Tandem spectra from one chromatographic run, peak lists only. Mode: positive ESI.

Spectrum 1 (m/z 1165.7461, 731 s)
166.1552 Th, 2;
184.1693 Th, 9;
202.1055 Th, 4;
216.1269 Th, 6;
285.1862 Th, 6;
298.2059 Th, 7;
327.2249 Th, 2;
385.2571 Th, 2;
385.2783 Th, 5;
393.2700 Th, 2;
467.3327 Th, 3;
467.3703 Th, 5;
499.3079 Th, 8;
568.3563 Th, 6;
581.3820 Th, 3;
581.4146 Th, 2;
650.4324 Th, 2;
668.4404 Th, 5;
668.4839 Th, 3;
699.3993 Th, 2;
750.5240 Th, 7;
750.5639 Th, 2;
751.5104 Th, 2;
782.4792 Th, 10;
782.5189 Th, 3;
864.5400 Th, 6;
864.5779 Th, 11;
868.5289 Th, 2;
951.6123 Th, 8;
951.6462 Th, 2;
1033.6865 Th, 4;
1065.6292 Th, 5;
1065.6586 Th, 3;
1065.6888 Th, 3;
1065.7242 Th, 1;
1165.7496 Th, 100

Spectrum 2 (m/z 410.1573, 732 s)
261.1253 Th, 7;
280.0997 Th, 100;
299.0722 Th, 13;
299.1019 Th, 2;
302.1759 Th, 1;
317.0815 Th, 4

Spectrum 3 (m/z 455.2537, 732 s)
69.0314 Th, 9;
87.0464 Th, 44;
89.0598 Th, 100;
99.0427 Th, 22;
103.0375 Th, 4;
111.0415 Th, 36;
125.0640 Th, 20;
129.0516 Th, 8;
133.0871 Th, 95;
145.0894 Th, 4;
151.0973 Th, 49;
155.0702 Th, 86;
173.0833 Th, 88;
175.0947 Th, 29;
177.1133 Th, 24;
195.1169 Th, 53;
199.0955 Th, 48;
217.1045 Th, 27;
243.1100 Th, 6;
243.1375 Th, 11;
281.1085 Th, 42;
287.1447 Th, 18;
305.1606 Th, 19;
305.1722 Th, 9;
331.1702 Th, 26;
349.1953 Th, 20;
367.1984 Th, 38;
411.2159 Th, 29

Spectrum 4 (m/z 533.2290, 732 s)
70.0676 Th, 2;
215.1434 Th, 1;
261.1227 Th, 8;
262.1207 Th, 2;
264.1201 Th, 1;
272.1088 Th, 10;
273.1119 Th, 48;
273.1975 Th, 1;
283.0948 Th, 2;
285.0964 Th, 1;
305.0907 Th, 3;
305.1069 Th, 1;
323.1197 Th, 2;
402.1584 Th, 3;
402.6672 Th, 4;
403.1716 Th, 18;
403.6735 Th, 1;
515.2255 Th, 100

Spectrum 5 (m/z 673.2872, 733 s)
120.0814 Th, 6;
129.0997 Th, 3;
171.0750 Th, 5;
189.0800 Th, 3;
216.1053 Th, 4;
228.1266 Th, 3;
243.1154 Th, 3;
259.0952 Th, 2;
261.1247 Th, 36;
262.1316 Th, 7;
282.1086 Th, 3;
283.1127 Th, 5;
305.0835 Th, 2;
315.0287 Th, 3;
315.0564 Th, 2;
356.2114 Th, 3;
382.1680 Th, 2;
390.1442 Th, 2;
399.1832 Th, 4;
413.0267 Th, 13;
413.1690 Th, 100;
413.6697 Th, 18;
414.7310 Th, 2;
422.2190 Th, 4;
455.2136 Th, 4;
565.2098 Th, 90;
566.2023 Th, 14;
583.1965 Th, 3;
583.2266 Th, 7;
593.3304 Th, 2;
595.3012 Th, 4;
610.3068 Th, 2;
622.2932 Th, 2;
631.3240 Th, 4;
655.3058 Th, 5;
657.3226 Th, 2

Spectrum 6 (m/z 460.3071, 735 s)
89.0607 Th, 10;
133.0864 Th, 34;
177.1118 Th, 16;
185.1642 Th, 2;
188.1074 Th, 2;
200.0662 Th, 2;
216.1242 Th, 9;
217.1311 Th, 9;
221.1421 Th, 8;
243.1273 Th, 4;
244.2044 Th, 2;
246.1362 Th, 3;
261.1327 Th, 5;
272.1571 Th, 2;
284.1866 Th, 7;
284.6839 Th, 3;
317.1918 Th, 2;
323.1685 Th, 2;
327.2002 Th, 8;
329.1703 Th, 3;
335.1538 Th, 3;
348.1768 Th, 2;
365.1833 Th, 2;
368.0887 Th, 3;
371.2204 Th, 6;
371.2462 Th, 3;
393.1622 Th, 2;
410.6980 Th, 4;
413.9409 Th, 2;
415.2567 Th, 100;
437.2202 Th, 2;
437.2416 Th, 4;
442.1785 Th, 7;
442.3060 Th, 4;
446.6726 Th, 4;
460.3086 Th, 64

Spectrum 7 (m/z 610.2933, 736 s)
70.0673 Th, 31;
120.0815 Th, 31;
155.0847 Th, 23;
171.0758 Th, 65;
177.1034 Th, 63;
188.1038 Th, 30;
283.1706 Th, 23;
284.1674 Th, 34;
327.1695 Th, 26;
337.1611 Th, 26;
371.1616 Th, 27;
400.2082 Th, 86;
400.7075 Th, 100;
401.2050 Th, 50;
412.2141 Th, 30;
414.2376 Th, 45;
426.2391 Th, 32;
427.2326 Th, 25;
454.2279 Th, 53;
455.2273 Th, 24;
460.2644 Th, 37;
461.2559 Th, 23;
483.1014 Th, 30;
488.2567 Th, 23;
513.2423 Th, 42;
523.2180 Th, 26;
541.2209 Th, 74;
542.2288 Th, 70;
566.2505 Th, 25;
574.1492 Th, 24;
592.3006 Th, 24

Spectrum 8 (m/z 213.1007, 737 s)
83.0832 Th, 1;
111.0814 Th, 1;
135.0391 Th, 1;
137.0804 Th, 1;
149.0286 Th, 1;
157.0832 Th, 2;
167.0685 Th, 1;
171.1154 Th, 1;
171.9959 Th, 1;
177.0590 Th, 1;
177.0975 Th, 1;
195.0669 Th, 1;
195.0917 Th, 46;
213.1046 Th, 100

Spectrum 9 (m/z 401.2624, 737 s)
102.0923 Th, 7;
123.1176 Th, 29;
143.0946 Th, 14;
145.0505 Th, 12;
184.1329 Th, 10;
193.1402 Th, 18;
202.1079 Th, 100;
203.1089 Th, 14;
227.1380 Th, 12;
228.1235 Th, 11;
243.1488 Th, 15;
245.1487 Th, 15;
245.1642 Th, 5;
284.1875 Th, 26;
284.6871 Th, 36;
285.1837 Th, 18;
297.6941 Th, 6;
302.2010 Th, 16;
303.2148 Th, 7;
317.8797 Th, 10;
324.2247 Th, 5;
325.2346 Th, 6;
334.7281 Th, 8;
345.2400 Th, 11;
367.2651 Th, 6;
378.9162 Th, 7;
384.7379 Th, 18;
385.2403 Th, 13;
401.2638 Th, 12

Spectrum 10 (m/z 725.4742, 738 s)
184.1675 Th, 7;
202.1068 Th, 4;
216.1220 Th, 17;
217.1287 Th, 3;
285.1825 Th, 5;
298.2019 Th, 4;
376.2684 Th, 4;
412.2156 Th, 3;
426.7729 Th, 5;
467.3128 Th, 5;
467.8178 Th, 5;
476.3157 Th, 5;
476.8221 Th, 7;
477.3357 Th, 3;
485.2839 Th, 2;
517.3604 Th, 3;
517.8591 Th, 6;
517.8755 Th, 4;
518.3679 Th, 3;
533.8385 Th, 3;
534.3340 Th, 3;
567.3638 Th, 2;
568.3572 Th, 4;
574.3817 Th, 3;
574.8755 Th, 14;
575.3782 Th, 5;
582.3848 Th, 3;
617.8981 Th, 3;
618.4159 Th, 12;
618.9156 Th, 3;
675.4188 Th, 5;
675.4495 Th, 3;
675.9401 Th, 2;
725.4727 Th, 100

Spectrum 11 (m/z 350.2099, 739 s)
81.0713 Th, 4;
123.1166 Th, 16;
143.0954 Th, 14;
145.0493 Th, 10;
156.1049 Th, 5;
159.0656 Th, 6;
184.1364 Th, 6;
193.1392 Th, 6;
202.1079 Th, 59;
203.1105 Th, 3;
216.1221 Th, 39;
227.1431 Th, 4;
228.1268 Th, 4;
237.0843 Th, 5;
243.1468 Th, 26;
245.1490 Th, 8;
250.1570 Th, 59;
256.1577 Th, 3;
258.1649 Th, 3;
262.1250 Th, 9;
263.1630 Th, 3;
284.1879 Th, 9;
284.6891 Th, 4;
285.1843 Th, 4;
302.1946 Th, 6;
309.0898 Th, 3;
318.1920 Th, 3;
324.2209 Th, 9;
327.2347 Th, 4;
332.1140 Th, 6;
332.1822 Th, 3;
332.2049 Th, 3;
341.2427 Th, 5;
342.7295 Th, 3;
345.2397 Th, 5;
350.2104 Th, 100

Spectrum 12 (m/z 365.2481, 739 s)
81.0714 Th, 8;
102.0925 Th, 14;
123.1166 Th, 31;
143.0935 Th, 16;
145.0483 Th, 12;
184.1351 Th, 12;
193.1392 Th, 29;
202.1079 Th, 100;
203.1115 Th, 15;
227.1380 Th, 12;
228.1255 Th, 9;
243.1455 Th, 6;
245.1497 Th, 21;
277.1567 Th, 12;
284.1884 Th, 24;
284.6857 Th, 28;
285.1881 Th, 29;
302.1950 Th, 35;
303.1997 Th, 9;
318.2206 Th, 5;
324.2147 Th, 16;
325.7252 Th, 8;
334.7285 Th, 15;
335.2298 Th, 8;
345.2400 Th, 17;
346.1567 Th, 9;
346.2392 Th, 6

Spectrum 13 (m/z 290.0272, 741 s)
81.0715 Th, 12;
85.0658 Th, 4;
123.1174 Th, 40;
124.1199 Th, 7;
143.0945 Th, 31;
145.0491 Th, 21;
156.1018 Th, 3;
159.0661 Th, 7;
162.0764 Th, 8;
169.0972 Th, 3;
184.1343 Th, 12;
190.1252 Th, 5;
193.1387 Th, 7;
202.1083 Th, 100;
203.1119 Th, 15;
216.1224 Th, 23;
217.1271 Th, 5;
227.1386 Th, 15;
228.1315 Th, 8;
243.1487 Th, 15;
245.1499 Th, 24;
246.1517 Th, 7;
250.1573 Th, 12;
261.8378 Th, 3;
265.1719 Th, 4;
271.1740 Th, 5;
284.1865 Th, 16;
284.6860 Th, 6;
285.1883 Th, 14

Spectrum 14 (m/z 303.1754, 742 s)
81.0718 Th, 9;
120.0606 Th, 8;
122.0562 Th, 20;
123.1171 Th, 40;
143.0948 Th, 21;
145.0487 Th, 14;
159.0678 Th, 8;
165.1072 Th, 20;
184.1332 Th, 6;
193.1392 Th, 7;
202.1074 Th, 100;
203.1185 Th, 19;
204.8023 Th, 18;
205.1343 Th, 6;
215.1535 Th, 7;
216.1252 Th, 26;
227.1382 Th, 9;
228.1319 Th, 7;
238.1636 Th, 8;
245.1522 Th, 17;
246.1355 Th, 28;
249.9233 Th, 11;
250.1563 Th, 10;
257.1794 Th, 7;
265.1602 Th, 22;
272.1667 Th, 14;
276.1782 Th, 8;
278.1779 Th, 11;
284.1862 Th, 9;
285.1226 Th, 16;
285.1857 Th, 6;
285.8545 Th, 8;
286.6851 Th, 13;
287.1865 Th, 6;
289.1776 Th, 12

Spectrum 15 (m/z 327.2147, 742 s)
81.0722 Th, 6;
84.0812 Th, 4;
98.9860 Th, 5;
123.1170 Th, 28;
140.1466 Th, 4;
143.0947 Th, 30;
145.0493 Th, 18;
156.1028 Th, 7;
174.9930 Th, 4;
184.1326 Th, 13;
190.1246 Th, 5;
193.1370 Th, 12;
198.7974 Th, 4;
202.1074 Th, 100;
203.1084 Th, 7;
211.1498 Th, 5;
223.0269 Th, 10;
227.1390 Th, 14;
228.1224 Th, 6;
243.1499 Th, 16;
245.1501 Th, 14;
281.0658 Th, 4;
281.1167 Th, 7;
284.1838 Th, 18;
284.1987 Th, 7;
285.1867 Th, 16;
293.2018 Th, 4;
302.2003 Th, 19;
303.1939 Th, 6;
309.0932 Th, 5;
309.2148 Th, 4;
324.2175 Th, 16

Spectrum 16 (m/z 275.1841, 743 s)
81.0720 Th, 8;
85.0644 Th, 6;
102.0925 Th, 10;
123.0793 Th, 6;
123.1168 Th, 45;
124.1184 Th, 11;
143.0945 Th, 26;
145.0484 Th, 18;
176.1239 Th, 7;
184.1330 Th, 15;
190.1290 Th, 10;
193.1399 Th, 44;
194.1377 Th, 5;
202.1106 Th, 100;
203.1115 Th, 11;
223.8255 Th, 10;
227.1413 Th, 12;
228.1183 Th, 5;
234.1386 Th, 7;
238.9162 Th, 27;
239.1677 Th, 8;
243.1490 Th, 18;
245.1505 Th, 24;
250.8495 Th, 7;
257.1510 Th, 7;
259.9310 Th, 18;
260.1814 Th, 6

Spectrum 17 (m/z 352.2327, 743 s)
81.0702 Th, 8;
123.1155 Th, 24;
124.1168 Th, 7;
140.1455 Th, 9;
143.0936 Th, 24;
145.0481 Th, 17;
159.0651 Th, 14;
171.1261 Th, 25;
184.1329 Th, 16;
202.1079 Th, 100;
203.1101 Th, 19;
216.1241 Th, 28;
217.1348 Th, 8;
227.1392 Th, 9;
245.1494 Th, 15;
250.1610 Th, 14;
258.1748 Th, 26;
284.1902 Th, 18;
284.6850 Th, 26;
285.1882 Th, 27;
298.7024 Th, 23;
298.9562 Th, 9;
301.1985 Th, 8;
301.2174 Th, 9;
302.2313 Th, 10;
311.0723 Th, 25;
311.0862 Th, 8;
312.7183 Th, 24;
313.2142 Th, 12;
324.2241 Th, 14;
326.2312 Th, 9;
352.2327 Th, 25

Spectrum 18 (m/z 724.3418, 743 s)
143.1158 Th, 9;
171.0780 Th, 8;
171.1134 Th, 9;
211.1795 Th, 18;
216.1235 Th, 15;
239.1746 Th, 16;
256.1353 Th, 8;
258.1476 Th, 13;
260.1263 Th, 30;
286.1410 Th, 27;
325.1539 Th, 9;
343.1634 Th, 62;
353.2225 Th, 18;
354.2050 Th, 28;
381.2181 Th, 11;
410.2483 Th, 29;
411.2211 Th, 12;
411.2478 Th, 7;
411.7322 Th, 15;
412.2375 Th, 8;
428.2534 Th, 76;
438.2333 Th, 22;
456.2437 Th, 21;
476.3233 Th, 9;
496.7672 Th, 100;
497.2665 Th, 20;
517.3610 Th, 8;
538.2744 Th, 18;
555.2852 Th, 35;
574.3768 Th, 8;
577.2610 Th, 9;
595.2872 Th, 8;
612.3149 Th, 93;
613.3192 Th, 16;
617.9117 Th, 21;
655.3201 Th, 8

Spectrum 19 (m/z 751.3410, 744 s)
70.0675 Th, 7;
189.0873 Th, 34;
260.1261 Th, 7;
396.1983 Th, 7;
579.2827 Th, 20;
583.2642 Th, 9;
583.7945 Th, 7;
621.3104 Th, 13;
621.7708 Th, 6;
621.7971 Th, 7;
625.2736 Th, 6;
628.2838 Th, 7;
638.7836 Th, 13;
643.3118 Th, 22;
643.8105 Th, 7;
648.3090 Th, 6;
657.3059 Th, 35;
666.2859 Th, 7;
686.8035 Th, 7;
687.3179 Th, 100;
687.8192 Th, 35;
687.8590 Th, 6;
715.8182 Th, 10;
742.3347 Th, 6;
751.3504 Th, 41

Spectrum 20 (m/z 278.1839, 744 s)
81.0715 Th, 9;
85.0661 Th, 8;
123.0769 Th, 6;
123.1172 Th, 40;
136.0702 Th, 5;
136.0799 Th, 15;
137.0809 Th, 15;
143.0944 Th, 35;
145.0514 Th, 14;
156.1024 Th, 7;
169.0937 Th, 7;
184.1347 Th, 7;
185.1291 Th, 6;
190.1250 Th, 8;
193.1432 Th, 15;
202.1057 Th, 100;
203.1134 Th, 8;
204.1331 Th, 9;
209.1271 Th, 8;
227.1361 Th, 18;
228.1501 Th, 9;
230.1131 Th, 7;
233.1363 Th, 8;
243.1482 Th, 17;
245.1571 Th, 23;
250.1651 Th, 39;
253.8393 Th, 8;
254.0071 Th, 6;
256.8334 Th, 6;
268.0183 Th, 6;
268.1574 Th, 8;
271.1779 Th, 9;
271.8436 Th, 6

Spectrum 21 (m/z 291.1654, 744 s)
81.0714 Th, 11;
102.0921 Th, 18;
123.1169 Th, 37;
124.1210 Th, 9;
143.0949 Th, 22;
145.0518 Th, 19;
159.0672 Th, 10;
162.0756 Th, 6;
173.1241 Th, 6;
184.1368 Th, 9;
193.1399 Th, 34;
202.1080 Th, 100;
203.1101 Th, 21;
204.1191 Th, 7;
216.1232 Th, 33;
217.1318 Th, 10;
223.8253 Th, 6;
228.1349 Th, 7;
233.1279 Th, 40;
234.1816 Th, 7;
238.9156 Th, 6;
243.1504 Th, 7;
245.0827 Th, 5;
245.1516 Th, 13;
246.1473 Th, 5;
247.9692 Th, 7;
248.1746 Th, 10;
250.1551 Th, 15;
251.1594 Th, 5;
261.8364 Th, 7;
262.1665 Th, 6;
284.1906 Th, 15

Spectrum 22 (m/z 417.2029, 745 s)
123.1183 Th, 8;
124.1193 Th, 9;
159.0695 Th, 5;
160.0732 Th, 3;
176.0937 Th, 4;
202.1080 Th, 4;
203.1193 Th, 2;
207.0627 Th, 56;
216.1248 Th, 96;
217.1270 Th, 100;
233.1255 Th, 3;
242.1374 Th, 5;
243.1445 Th, 8;
285.1770 Th, 3;
299.1955 Th, 3;
299.2123 Th, 5;
335.2344 Th, 3;
381.0105 Th, 4;
399.1638 Th, 3;
399.1837 Th, 3

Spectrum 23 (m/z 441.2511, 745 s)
127.0925 Th, 1;
138.1273 Th, 2;
155.1192 Th, 2;
183.1135 Th, 76;
183.1498 Th, 3;
211.1450 Th, 100;
215.1390 Th, 4;
231.1190 Th, 45;
285.1964 Th, 1;
295.1015 Th, 9;
441.2495 Th, 4

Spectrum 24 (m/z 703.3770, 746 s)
143.1185 Th, 5;
155.0827 Th, 6;
171.0765 Th, 15;
187.1076 Th, 10;
216.1232 Th, 8;
244.1324 Th, 12;
256.1676 Th, 8;
284.1619 Th, 13;
341.2474 Th, 7;
399.1928 Th, 12;
415.1606 Th, 4;
426.2720 Th, 6;
452.1576 Th, 4;
474.1928 Th, 9;
497.2643 Th, 5;
511.2851 Th, 5;
574.8640 Th, 4;
609.3197 Th, 6;
609.8254 Th, 6;
612.3068 Th, 7;
618.3261 Th, 100;
618.8293 Th, 59;
624.3395 Th, 12;
658.2807 Th, 4;
703.3858 Th, 38

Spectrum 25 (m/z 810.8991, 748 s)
86.0968 Th, 12;
241.1176 Th, 23;
258.1449 Th, 18;
260.1285 Th, 17;
268.1336 Th, 16;
286.1405 Th, 29;
353.2192 Th, 24;
354.2231 Th, 22;
373.1122 Th, 19;
391.1259 Th, 14;
399.2131 Th, 11;
430.1953 Th, 11;
438.2367 Th, 12;
440.1909 Th, 15;
456.2149 Th, 13;
458.1857 Th, 66;
459.1847 Th, 17;
496.2360 Th, 12;
525.2707 Th, 62;
525.7732 Th, 52;
526.2705 Th, 32;
543.2772 Th, 41;
544.2812 Th, 27;
554.2585 Th, 13;
571.2701 Th, 34;
572.2775 Th, 14;
582.3078 Th, 17;
595.2927 Th, 17;
612.2769 Th, 17;
612.3124 Th, 53;
613.3107 Th, 40;
669.3289 Th, 100;
669.3693 Th, 21;
670.3351 Th, 98;
742.3438 Th, 11;
783.4187 Th, 17

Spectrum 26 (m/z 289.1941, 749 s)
81.0714 Th, 10;
84.0830 Th, 4;
102.0924 Th, 7;
123.1175 Th, 50;
124.1214 Th, 3;
143.0947 Th, 28;
145.0498 Th, 19;
156.1038 Th, 4;
159.0650 Th, 5;
162.0768 Th, 7;
169.0968 Th, 3;
184.1344 Th, 12;
190.1263 Th, 7;
193.1399 Th, 21;
202.1081 Th, 100;
203.1107 Th, 8;
216.1243 Th, 25;
227.1403 Th, 12;
228.1273 Th, 8;
234.1771 Th, 3;
243.1477 Th, 17;
245.1494 Th, 23;
246.1532 Th, 3;
250.1562 Th, 16;
253.8411 Th, 4;
256.8291 Th, 4;
271.1762 Th, 4;
284.1874 Th, 20;
284.6872 Th, 5;
285.1847 Th, 8;
286.1996 Th, 3

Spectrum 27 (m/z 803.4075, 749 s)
155.0817 Th, 46;
169.1328 Th, 26;
197.1299 Th, 25;
226.1562 Th, 28;
254.1520 Th, 60;
260.1252 Th, 21;
272.1581 Th, 100;
273.1671 Th, 24;
329.1854 Th, 92;
330.1816 Th, 29;
458.2096 Th, 28;
521.3023 Th, 26;
534.2523 Th, 33;
539.3212 Th, 47;
540.3179 Th, 35;
596.3364 Th, 50;
597.3521 Th, 26;
616.2745 Th, 22;
765.8975 Th, 29;
784.3522 Th, 36;
784.8875 Th, 22;
785.3349 Th, 23;
785.3741 Th, 63;
794.3612 Th, 26

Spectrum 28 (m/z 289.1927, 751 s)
81.0711 Th, 11;
84.0823 Th, 4;
85.0658 Th, 3;
102.0918 Th, 7;
123.1175 Th, 46;
124.1209 Th, 5;
143.0948 Th, 26;
145.0500 Th, 20;
156.1031 Th, 4;
159.0650 Th, 5;
162.0762 Th, 7;
169.0968 Th, 3;
184.1343 Th, 10;
190.1259 Th, 6;
193.1396 Th, 19;
202.1082 Th, 100;
203.1115 Th, 10;
216.1231 Th, 24;
227.1401 Th, 12;
228.1247 Th, 8;
234.1764 Th, 3;
243.1482 Th, 15;
245.1485 Th, 24;
246.1538 Th, 3;
250.1556 Th, 14;
256.8283 Th, 3;
271.1743 Th, 4;
284.1872 Th, 20;
284.6866 Th, 5;
285.1869 Th, 9

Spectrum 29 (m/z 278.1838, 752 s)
81.0711 Th, 14;
102.0926 Th, 14;
123.1174 Th, 43;
124.1181 Th, 8;
143.0954 Th, 37;
145.0503 Th, 23;
146.0573 Th, 6;
162.0801 Th, 8;
167.0909 Th, 11;
184.1375 Th, 12;
190.1271 Th, 7;
193.1390 Th, 22;
202.1074 Th, 100;
226.1821 Th, 6;
227.1432 Th, 20;
228.1361 Th, 7;
232.1164 Th, 21;
234.1785 Th, 11;
238.9168 Th, 6;
243.1498 Th, 17;
245.1517 Th, 18;
250.8457 Th, 12;
251.1777 Th, 7;
257.1607 Th, 9;
260.0978 Th, 8;
265.1725 Th, 9;
271.1722 Th, 6

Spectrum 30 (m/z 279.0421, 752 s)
57.0727 Th, 3;
123.1150 Th, 6;
124.1232 Th, 1;
143.0931 Th, 5;
145.0521 Th, 7;
149.0237 Th, 100;
162.0759 Th, 5;
164.0824 Th, 1;
169.0922 Th, 1;
184.1342 Th, 6;
185.1213 Th, 1;
190.1267 Th, 1;
191.0756 Th, 1;
191.0867 Th, 1;
193.1429 Th, 4;
201.0375 Th, 1;
202.1049 Th, 19;
203.1097 Th, 2;
205.0882 Th, 12;
215.1012 Th, 1;
221.1594 Th, 3;
227.1361 Th, 6;
232.9822 Th, 1;
233.0500 Th, 2;
233.1243 Th, 2;
234.1724 Th, 1;
243.1431 Th, 6;
243.1567 Th, 2;
244.1716 Th, 1;
245.1470 Th, 6;
245.1779 Th, 1;
261.0726 Th, 1;
265.1730 Th, 1

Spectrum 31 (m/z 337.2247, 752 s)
81.0722 Th, 10;
84.0807 Th, 6;
85.0679 Th, 4;
102.0947 Th, 10;
123.1162 Th, 42;
143.0968 Th, 26;
145.0493 Th, 16;
162.0725 Th, 9;
184.1327 Th, 14;
190.1284 Th, 8;
193.1401 Th, 17;
202.1071 Th, 100;
203.1106 Th, 13;
216.1217 Th, 16;
217.1278 Th, 6;
227.1434 Th, 13;
228.1226 Th, 10;
245.1525 Th, 13;
246.1515 Th, 10;
250.1535 Th, 12;
284.1835 Th, 24;
284.6937 Th, 9;
284.8540 Th, 6;
285.1763 Th, 9;
285.1925 Th, 13;
293.1933 Th, 9;
302.2056 Th, 19;
303.2034 Th, 8;
324.2150 Th, 8;
325.2331 Th, 11;
327.2295 Th, 6;
334.7358 Th, 8

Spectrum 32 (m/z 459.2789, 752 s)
87.0465 Th, 7;
89.0603 Th, 55;
123.1204 Th, 8;
131.0702 Th, 8;
133.0861 Th, 100;
162.0780 Th, 2;
175.0928 Th, 5;
177.1135 Th, 42;
177.1355 Th, 2;
195.1185 Th, 3;
202.1107 Th, 7;
207.0420 Th, 3;
216.1246 Th, 15;
221.1407 Th, 9;
227.1411 Th, 8;
245.1503 Th, 6;
265.1783 Th, 7;
267.1785 Th, 3;
284.1952 Th, 5;
284.6883 Th, 5;
285.1843 Th, 4;
302.2103 Th, 3;
327.2332 Th, 5;
334.7303 Th, 11;
340.1849 Th, 3;
367.2680 Th, 4;
371.2146 Th, 6;
371.2397 Th, 10;
378.9177 Th, 2;
385.2301 Th, 5;
412.2809 Th, 2;
415.2470 Th, 4;
415.2656 Th, 9;
426.2714 Th, 2;
456.3078 Th, 2;
459.2736 Th, 63

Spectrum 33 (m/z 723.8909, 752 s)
171.0757 Th, 19;
244.1303 Th, 14;
284.1568 Th, 7;
301.1497 Th, 16;
337.1855 Th, 10;
341.1761 Th, 9;
365.1878 Th, 16;
399.1877 Th, 17;
406.2458 Th, 9;
410.2360 Th, 8;
422.2071 Th, 51;
423.2055 Th, 60;
442.2277 Th, 12;
456.2264 Th, 8;
496.7698 Th, 9;
508.3056 Th, 12;
587.3211 Th, 9;
601.8109 Th, 7;
612.3155 Th, 26;
635.3636 Th, 13;
638.8408 Th, 100;
639.3436 Th, 75;
665.3663 Th, 9;
715.2864 Th, 9

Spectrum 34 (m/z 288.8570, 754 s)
81.0714 Th, 11;
84.0827 Th, 4;
85.0662 Th, 3;
102.0924 Th, 8;
123.1175 Th, 48;
124.1207 Th, 5;
143.0951 Th, 27;
145.0502 Th, 19;
156.1026 Th, 3;
159.0650 Th, 4;
162.0766 Th, 7;
169.0984 Th, 3;
184.1350 Th, 11;
190.1261 Th, 7;
193.1403 Th, 18;
202.1086 Th, 100;
203.1117 Th, 10;
216.1233 Th, 23;
227.1403 Th, 12;
228.1249 Th, 8;
234.1793 Th, 3;
243.1488 Th, 16;
245.1502 Th, 20;
246.1526 Th, 3;
250.1567 Th, 11;
256.8285 Th, 3;
271.1746 Th, 4;
284.1873 Th, 19;
284.6875 Th, 6;
285.1869 Th, 8

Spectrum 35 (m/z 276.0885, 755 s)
81.0718 Th, 6;
84.0809 Th, 5;
85.0646 Th, 4;
102.0935 Th, 8;
123.0765 Th, 6;
123.1179 Th, 39;
124.1207 Th, 4;
143.0938 Th, 23;
145.0503 Th, 21;
156.1088 Th, 5;
162.0770 Th, 8;
184.1382 Th, 13;
190.1239 Th, 9;
193.1396 Th, 18;
202.1079 Th, 100;
203.1171 Th, 7;
227.1383 Th, 13;
228.1198 Th, 5;
228.1357 Th, 5;
234.1758 Th, 4;
235.0053 Th, 8;
238.9159 Th, 7;
243.1497 Th, 16;
245.1515 Th, 21;
256.8309 Th, 7;
258.1367 Th, 4;
272.1774 Th, 4

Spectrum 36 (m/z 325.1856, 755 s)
81.0698 Th, 8;
87.0446 Th, 36;
102.0895 Th, 11;
123.1187 Th, 40;
143.0956 Th, 33;
145.0488 Th, 17;
162.0728 Th, 15;
166.1564 Th, 7;
177.1185 Th, 7;
184.1370 Th, 11;
190.1260 Th, 8;
193.1388 Th, 16;
202.1074 Th, 100;
203.1090 Th, 8;
227.1404 Th, 16;
234.1826 Th, 7;
243.1475 Th, 16;
245.1513 Th, 23;
265.1701 Th, 13;
271.1642 Th, 7;
276.8381 Th, 13;
284.1873 Th, 43;
284.6846 Th, 27;
284.8530 Th, 9;
285.1884 Th, 37;
286.1654 Th, 22;
301.2044 Th, 11;
302.2002 Th, 41;
312.7102 Th, 15;
314.7156 Th, 7;
315.2139 Th, 11;
317.8870 Th, 7;
325.1869 Th, 12

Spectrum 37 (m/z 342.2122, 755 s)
84.0803 Th, 6;
87.0447 Th, 50;
89.0638 Th, 6;
118.0896 Th, 8;
123.1205 Th, 6;
133.0847 Th, 12;
143.0977 Th, 14;
145.0530 Th, 4;
177.1167 Th, 5;
184.1301 Th, 3;
193.1384 Th, 9;
197.1295 Th, 8;
202.0994 Th, 8;
202.1117 Th, 21;
216.1214 Th, 5;
219.1205 Th, 8;
227.1390 Th, 14;
228.1279 Th, 6;
235.1460 Th, 4;
238.1334 Th, 3;
239.1501 Th, 4;
245.1496 Th, 9;
250.1582 Th, 7;
254.0827 Th, 3;
283.1721 Th, 5;
284.1779 Th, 10;
284.2010 Th, 5;
284.6971 Th, 6;
285.1857 Th, 6;
288.8535 Th, 9;
298.2049 Th, 5;
301.1344 Th, 4;
302.2053 Th, 3;
318.0091 Th, 3;
318.2117 Th, 4;
325.1892 Th, 100

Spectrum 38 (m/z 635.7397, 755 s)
120.0789 Th, 20;
171.0765 Th, 28;
177.0975 Th, 48;
178.1044 Th, 14;
188.1037 Th, 14;
189.0871 Th, 100;
205.0960 Th, 18;
260.1205 Th, 12;
284.1678 Th, 20;
430.6502 Th, 17;
461.2630 Th, 15;
462.1770 Th, 12;
487.6997 Th, 16;
488.2623 Th, 19;
490.1944 Th, 13;
509.6835 Th, 12;
516.7086 Th, 12;
519.1973 Th, 22;
524.6835 Th, 18;
524.7056 Th, 12;
525.2034 Th, 12;
527.6941 Th, 31;
532.7086 Th, 12;
533.6996 Th, 27;
541.6871 Th, 16;
541.7059 Th, 33;
553.3197 Th, 20;
561.7003 Th, 22;
565.1331 Th, 14;
595.1268 Th, 15;
605.2333 Th, 27;
606.1852 Th, 30;
611.7098 Th, 16;
634.2343 Th, 21;
635.7392 Th, 35

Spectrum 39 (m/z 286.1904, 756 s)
69.0349 Th, 16;
70.0667 Th, 8;
81.0702 Th, 11;
84.0859 Th, 7;
102.0933 Th, 16;
103.0393 Th, 9;
112.0523 Th, 9;
121.0645 Th, 22;
122.0697 Th, 26;
123.1169 Th, 43;
129.0544 Th, 25;
130.0563 Th, 27;
143.0938 Th, 26;
145.0493 Th, 16;
147.0624 Th, 37;
148.0678 Th, 24;
165.0773 Th, 29;
166.0849 Th, 22;
171.1083 Th, 9;
184.1340 Th, 9;
198.1310 Th, 10;
202.1068 Th, 100;
203.1302 Th, 9;
226.0573 Th, 22;
227.1362 Th, 7;
227.1473 Th, 11;
243.1483 Th, 21;
245.1605 Th, 27;
249.9146 Th, 7;
255.9357 Th, 12;
268.1211 Th, 20;
268.1557 Th, 7;
270.1781 Th, 23;
271.1793 Th, 10;
284.1863 Th, 25;
286.1921 Th, 29

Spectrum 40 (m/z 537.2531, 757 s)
116.0724 Th, 5;
141.0646 Th, 5;
159.0770 Th, 7;
171.0777 Th, 23;
173.0869 Th, 7;
173.0990 Th, 6;
187.0743 Th, 14;
281.0408 Th, 6;
281.0572 Th, 15;
282.0408 Th, 10;
285.1083 Th, 10;
285.1271 Th, 10;
286.1019 Th, 8;
286.1420 Th, 100;
302.1472 Th, 6;
341.0232 Th, 12;
370.1922 Th, 9;
371.1972 Th, 5;
397.1460 Th, 6;
398.1994 Th, 12;
398.2172 Th, 8;
427.2255 Th, 8;
433.1937 Th, 7;
433.2142 Th, 5;
435.7038 Th, 6;
438.2160 Th, 14;
441.2191 Th, 8;
455.2230 Th, 12;
459.2299 Th, 5;
472.1932 Th, 12;
519.2900 Th, 5;
537.2471 Th, 73

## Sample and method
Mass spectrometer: TripleTOF 5600
Preparation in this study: Cell-free supernatant lyophilized, extracted with cold acetone, resuspended in water:acetonitrile 95:5. Phenyl-Hexyl nanoLC, TripleTOF 5600+ ESI positive, data-dependent acquisition.
Treatment: 1 M NaCl (optimal)
Run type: medium control
Material: culture medium
Method: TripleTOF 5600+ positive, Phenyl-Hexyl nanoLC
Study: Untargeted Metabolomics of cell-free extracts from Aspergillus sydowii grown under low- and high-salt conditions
